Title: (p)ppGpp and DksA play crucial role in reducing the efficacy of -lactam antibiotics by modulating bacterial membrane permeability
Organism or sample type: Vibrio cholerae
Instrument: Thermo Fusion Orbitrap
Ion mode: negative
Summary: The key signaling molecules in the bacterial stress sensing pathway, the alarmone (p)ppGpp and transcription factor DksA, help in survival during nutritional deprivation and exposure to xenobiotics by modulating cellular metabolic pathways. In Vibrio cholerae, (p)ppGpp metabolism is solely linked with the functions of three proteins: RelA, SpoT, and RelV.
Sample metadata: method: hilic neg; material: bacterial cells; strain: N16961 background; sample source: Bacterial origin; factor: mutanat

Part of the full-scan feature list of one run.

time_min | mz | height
0.14 | 164.8392 | 1.7e4
0.17 | 213.0557 | 1.8e4
0.20 | 199.8050 | 7.2e3
0.20 | 159.9922 | 5.6e3
0.20 | 698.3992 | 5.2e3
0.20 | 218.0064 | 5.0e3
0.23 | 412.7085 | 8.4e3
0.26 | 164.8360 | 5.9e4
0.26 | 188.9717 | 5.6e3
0.26 | 435.2697 | 4.8e3
0.29 | 232.9755 | 3.7e4
0.29 | 164.8391 | 1.3e4
0.29 | 186.8835 | 5.4e3
0.32 | 158.8466 | 1.3e4
0.32 | 433.6488 | 5.3e3
0.35 | 160.8436 | 1.1e4
0.35 | 184.8864 | 6.9e3
0.35 | 390.8150 | 5.2e3
0.35 | 192.8633 | 4.7e3
0.38 | 220.8533 | 1.1e4
0.38 | 218.9598 | 8.8e3
0.38 | 163.8394 | 5.7e3
0.38 | 368.8568 | 5.4e3
0.44 | 222.8504 | 8.5e3
0.44 | 74.0245 | 6.6e3
0.44 | 358.7390 | 4.7e3
0.47 | 522.6671 | 5.7e3
0.47 | 212.9209 | 4.7e3
0.50 | 534.6934 | 6.8e3
0.50 | 462.5921 | 6.0e3
0.50 | 470.5801 | 5.2e3
0.50 | 136.0402 | 4.8e3
0.50 | 378.8924 | 4.7e3
0.50 | 532.6960 | 4.7e3
0.52 | 308.9399 | 6.9e3
0.52 | 968.1411 | 5.9e3
0.52 | 474.7765 | 4.8e3
0.55 | 336.7801 | 5.4e3
0.55 | 448.7346 | 5.2e3
0.55 | 500.6201 | 5.0e3
0.55 | 102.0640 | 4.9e3
0.58 | 360.7864 | 6.8e3
0.58 | 196.9943 | 6.6e3
0.58 | 169.8769 | 6.3e3
0.58 | 362.7837 | 5.6e3
0.58 | 348.7991 | 5.1e3
0.61 | 528.7478 | 4.8e3
0.64 | 122.0246 | 2.3e4
0.64 | 498.6621 | 6.2e3
0.64 | 636.4170 | 5.6e3
0.64 | 504.6540 | 5.3e3
0.64 | 332.7913 | 4.7e3
0.67 | 354.7521 | 6.6e3
0.67 | 270.8797 | 5.4e3
0.67 | 588.5682 | 4.8e3
0.67 | 490.5913 | 4.7e3
0.70 | 169.8771 | 7.6e3
0.70 | 360.8253 | 5.7e3
0.70 | 324.7547 | 5.7e3
0.70 | 184.8864 | 5.3e3
0.70 | 370.8149 | 5.1e3
0.70 | 472.7791 | 4.9e3
0.70 | 482.8078 | 4.8e3
0.73 | 394.8595 | 6.7e3
0.73 | 257.2399 | 5.5e3
0.73 | 492.5886 | 4.8e3
0.73 | 526.6621 | 4.8e3
0.73 | 838.2470 | 4.7e3
0.76 | 516.6329 | 5.4e3
0.76 | 284.8062 | 4.7e3
0.79 | 134.8944 | 2.1e4
0.79 | 99.9256 | 1.5e4
0.79 | 213.8798 | 6.6e3
0.82 | 194.9058 | 1.1e4
0.82 | 115.9205 | 1.1e4
0.82 | 117.9285 | 9.9e3
0.82 | 114.9339 | 7.9e3
0.85 | 661.4394 | 5.2e4
0.85 | 257.8193 | 4.4e4
0.85 | 255.8222 | 4.3e4
0.85 | 477.3411 | 2.0e4
0.85 | 136.8917 | 1.8e4
0.88 | 381.2467 | 6.0e4
0.88 | 349.2417 | 5.5e4
0.88 | 465.3046 | 3.9e4
0.88 | 327.1640 | 3.0e4
0.88 | 153.8685 | 3.0e4
0.88 | 307.1952 | 2.4e4
0.88 | 155.8655 | 1.8e4
0.88 | 471.2669 | 1.7e4
0.91 | 441.2527 | 4.5e4
0.91 | 653.3017 | 3.4e4
0.91 | 363.1249 | 3.3e4
0.91 | 279.1638 | 2.8e4
0.91 | 407.1873 | 2.8e4
0.91 | 395.1300 | 2.8e4
0.91 | 469.2842 | 2.7e4
0.91 | 326.7515 | 2.2e4
0.91 | 421.2034 | 2.1e4
0.91 | 393.1719 | 1.7e4
